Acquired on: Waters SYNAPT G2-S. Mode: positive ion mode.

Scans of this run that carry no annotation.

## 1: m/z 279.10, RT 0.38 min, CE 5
199.08 9
201.05 83
201.31 8
202.05 9
246.41 11
246.47 9
253.32 9
257.49 20
279.09 61
279.10 100
279.14 17

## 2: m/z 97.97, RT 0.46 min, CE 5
57.62 37
85.93 77
88.11 100

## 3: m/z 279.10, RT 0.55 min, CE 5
56.64 2
73.66 2
74.93 5
99.56 10
130.92 4
154.61 8
155.09 8
173.06 2
176.58 2
180.03 4
201.05 41
222.39 2
239.34 3
266.14 8
266.37 2
279.10 100

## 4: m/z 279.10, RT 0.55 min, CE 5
63.84 4
144.08 2
144.40 4
164.98 4
166.25 4
172.89 8
173.05 2
192.84 2
195.40 3
196.24 3
201.05 27
202.05 3
218.86 3
239.96 5
279.10 100

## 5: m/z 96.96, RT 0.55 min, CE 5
83.52 80
86.84 100

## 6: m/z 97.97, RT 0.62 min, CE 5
96.82 100

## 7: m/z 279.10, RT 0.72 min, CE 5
59.41 9
67.57 2
73.24 6
129.30 3
143.37 3
145.60 3
173.05 3
182.18 2
192.05 2
200.91 2
201.05 24
202.05 4
235.64 3
242.41 3
252.84 2
268.22 3
268.78 2
279.10 100
279.14 2

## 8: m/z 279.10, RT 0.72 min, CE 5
152.26 11
189.74 14
190.58 5
190.79 7
201.05 47
202.06 15
214.91 10
225.55 6
233.33 10
240.87 15
279.10 100

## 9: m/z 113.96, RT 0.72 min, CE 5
65.27 41
72.94 25
96.25 39
96.29 68
99.63 32
109.19 90
113.96 100

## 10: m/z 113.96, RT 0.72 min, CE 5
72.94 100
98.74 89
113.96 95

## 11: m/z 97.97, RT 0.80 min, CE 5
51.05 93
62.40 100

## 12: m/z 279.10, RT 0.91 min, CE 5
121.85 3
129.07 11
152.43 4
182.74 4
201.05 19
202.05 4
202.12 3
218.90 6
221.61 13
225.02 5
231.29 4
231.86 3
233.48 5
235.31 4
239.98 3
265.96 8
270.66 6
279.10 100
279.24 8

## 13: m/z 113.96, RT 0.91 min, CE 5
113.02 94
113.97 100

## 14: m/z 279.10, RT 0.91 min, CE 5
154.08 6
201.05 14
208.89 3
218.87 4
234.90 6
279.10 100
279.20 4
279.42 6

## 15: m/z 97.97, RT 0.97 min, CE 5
58.05 100
61.20 100
81.69 93

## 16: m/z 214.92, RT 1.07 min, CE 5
84.96 41
106.10 37
113.12 44
142.97 44
164.65 53
168.89 81
199.42 100
214.92 51

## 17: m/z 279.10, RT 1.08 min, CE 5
61.56 5
98.35 4
101.39 5
126.83 5
129.52 5
132.33 5
150.83 6
187.48 4
195.96 6
196.58 4
201.05 22
223.87 6
226.19 5
229.36 9
232.02 4
241.07 7
252.71 4
255.35 5
262.88 6
263.48 5
264.06 6
279.10 100

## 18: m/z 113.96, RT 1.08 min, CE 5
113.96 100
114.09 89

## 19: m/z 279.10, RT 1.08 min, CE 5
85.85 9
115.62 4
167.76 4
173.06 6
189.87 7
190.94 9
201.05 42
202.06 4
208.94 4
210.88 4
251.56 5
279.10 100

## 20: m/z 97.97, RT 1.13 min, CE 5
61.87 100

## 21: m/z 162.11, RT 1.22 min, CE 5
103.04 100
124.19 62
125.99 68
137.93 40
162.11 70

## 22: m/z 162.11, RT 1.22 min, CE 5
61.08 18
162.11 100

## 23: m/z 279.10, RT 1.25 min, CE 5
70.97 4
84.05 2
94.75 12
95.01 2
119.56 2
169.61 5
177.35 2
187.01 2
201.05 20
208.77 4
218.87 2
221.21 3
235.34 2
237.68 2
243.91 2
279.07 2
279.10 100

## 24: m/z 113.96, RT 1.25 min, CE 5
67.52 46
82.02 100
113.96 29

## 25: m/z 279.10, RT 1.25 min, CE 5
69.32 2
87.19 9
171.04 7
173.06 3
201.05 5
201.43 3
202.05 3
225.73 11
279.10 100

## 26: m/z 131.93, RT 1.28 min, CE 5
55.00 41
66.39 52
71.94 38
92.73 100
132.10 29

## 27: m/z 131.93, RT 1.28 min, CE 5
78.31 62
79.05 65
92.90 84
98.96 100
126.29 78
131.93 38

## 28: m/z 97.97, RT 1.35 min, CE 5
90.17 100

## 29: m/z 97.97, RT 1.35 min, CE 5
55.23 59
56.81 100
68.88 91
83.47 70

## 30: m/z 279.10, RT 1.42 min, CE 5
63.26 7
81.13 3
86.85 4
92.80 3
92.88 3
116.85 4
125.75 3
137.27 5
149.50 3
149.85 6
177.59 3
197.94 4
201.05 8
202.05 3
202.05 6
235.09 3
239.99 3
241.89 3
268.19 3
276.56 3
279.10 100
279.17 5

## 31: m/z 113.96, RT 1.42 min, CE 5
81.69 100
113.96 79
114.20 92

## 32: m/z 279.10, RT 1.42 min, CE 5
59.55 3
130.07 3
167.71 3
201.04 5
201.05 19
203.06 3
220.85 3
233.81 2
248.74 5
250.84 3
279.10 100

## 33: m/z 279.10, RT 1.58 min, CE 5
68.31 6
69.52 10
81.56 6
99.43 8
105.41 5
158.48 5
166.69 10
167.92 5
170.03 6
173.05 15
173.81 8
201.05 47
201.05 20
209.35 4
210.24 8
220.96 6
222.79 12
253.84 4
258.76 12
270.90 6
274.10 5
279.10 100

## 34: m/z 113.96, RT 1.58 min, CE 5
72.94 62
72.98 100
101.62 81

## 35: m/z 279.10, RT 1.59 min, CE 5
173.05 4
201.05 27
201.22 2
202.04 4
202.05 2
203.06 3
223.11 4
253.41 3
253.77 2
277.41 2
279.10 100
279.10 33
279.31 2

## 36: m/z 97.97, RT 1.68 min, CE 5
54.07 100
54.30 88
68.91 58

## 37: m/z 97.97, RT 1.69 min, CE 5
54.86 66
62.83 100
83.00 78
87.58 78

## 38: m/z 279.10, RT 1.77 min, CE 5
51.60 4
60.04 4
70.06 6
81.59 6
112.41 4
116.99 3
133.48 8
145.34 4
150.10 3
158.81 3
173.05 5
173.99 3
201.05 27
202.05 3
250.04 6
279.10 100
279.35 3

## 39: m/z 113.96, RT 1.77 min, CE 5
113.96 100

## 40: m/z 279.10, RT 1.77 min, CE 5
65.62 4
118.40 4
162.91 4
173.06 5
173.38 4
201.05 11
201.05 7
202.05 4
202.08 5
217.94 6
250.37 5
279.10 100

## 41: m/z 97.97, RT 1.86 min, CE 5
53.62 100

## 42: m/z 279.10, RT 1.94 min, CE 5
77.82 4
121.50 4
142.24 2
143.99 6
145.65 2
172.75 2
201.05 26
202.05 4
246.93 5
264.46 2
264.81 8
276.35 4
277.37 3
279.10 100

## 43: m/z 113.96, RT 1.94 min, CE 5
66.98 100
113.96 59

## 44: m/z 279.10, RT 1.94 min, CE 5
122.53 4
129.91 2
167.90 2
173.05 3
201.05 28
210.98 2
214.17 2
236.00 2
279.10 100

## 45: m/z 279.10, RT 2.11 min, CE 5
65.32 4
98.47 4
134.65 4
136.77 6
153.10 5
155.27 16
174.95 6
182.97 4
187.60 4
201.05 47
202.05 5
223.63 5
248.22 5
250.41 7
252.67 6
262.86 5
279.09 24
279.10 100

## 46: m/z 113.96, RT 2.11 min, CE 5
61.07 31
98.96 80
113.96 100

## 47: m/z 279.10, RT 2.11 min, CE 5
56.69 11
78.04 4
201.05 57
279.10 100

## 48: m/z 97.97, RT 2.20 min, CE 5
54.35 58
77.23 100

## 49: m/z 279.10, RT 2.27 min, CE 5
60.21 5
62.94 2
66.46 5
69.82 3
80.39 3
85.20 4
108.60 5
110.47 3
155.08 3
162.50 4
189.78 34
201.05 44
216.86 3
217.96 3
218.77 3
225.85 4
231.88 2
239.23 4
279.10 100

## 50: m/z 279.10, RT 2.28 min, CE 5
77.87 4
133.26 3
171.54 6
195.12 4
201.05 48
201.37 6
279.10 100

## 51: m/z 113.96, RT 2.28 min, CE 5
72.94 100
113.96 64

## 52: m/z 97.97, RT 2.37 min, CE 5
54.76 87
67.42 100
77.45 68
84.34 80

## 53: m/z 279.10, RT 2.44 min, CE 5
69.88 8
78.71 3
79.20 7
86.00 4
94.96 4
109.28 7
109.45 3
127.60 4
162.90 5
173.32 4
189.69 3
201.05 32
201.73 3
202.05 19
203.06 4
214.88 5
236.77 4
258.79 14
279.10 100
279.48 4

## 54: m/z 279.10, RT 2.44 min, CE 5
80.05 5
91.13 4
196.13 4
201.05 19
201.06 7
279.10 100

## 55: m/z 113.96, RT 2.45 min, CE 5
55.92 33
66.13 29
67.86 100
85.18 63
94.24 22
95.69 35
101.24 21
113.97 97

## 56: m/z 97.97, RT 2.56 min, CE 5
54.38 82
70.39 99
86.80 100

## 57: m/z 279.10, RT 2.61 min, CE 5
69.86 7
102.95 10
178.96 13
183.04 16
190.42 12
201.05 70
202.05 6
208.68 5
231.31 9
236.91 9
270.74 5
279.10 100

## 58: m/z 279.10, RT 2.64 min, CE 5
201.05 7
202.05 32
279.09 54
279.10 100

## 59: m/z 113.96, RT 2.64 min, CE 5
72.98 14
74.18 15
79.16 14
113.96 100

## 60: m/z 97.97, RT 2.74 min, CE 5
50.70 100
52.04 81

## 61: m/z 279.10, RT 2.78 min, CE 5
54.46 4
60.27 3
92.52 12
105.46 8
135.50 3
157.09 3
157.53 10
171.04 3
173.05 6
194.91 4
200.11 3
200.20 4
201.05 20
202.05 6
236.89 5
250.99 7
263.92 5
272.90 9
276.94 4
279.10 100
279.13 5

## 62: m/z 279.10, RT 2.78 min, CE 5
52.11 3
80.26 2
147.80 2
201.05 24
201.05 11
201.20 3
201.24 2
215.59 2
228.90 2
267.35 2
279.10 100

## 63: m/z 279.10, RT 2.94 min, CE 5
67.22 2
138.59 4
177.94 5
178.76 4
189.70 7
201.05 15
201.05 14
201.06 6
209.50 3
234.11 3
236.47 3
238.54 3
249.93 3
254.50 11
255.23 7
278.99 6
279.10 100
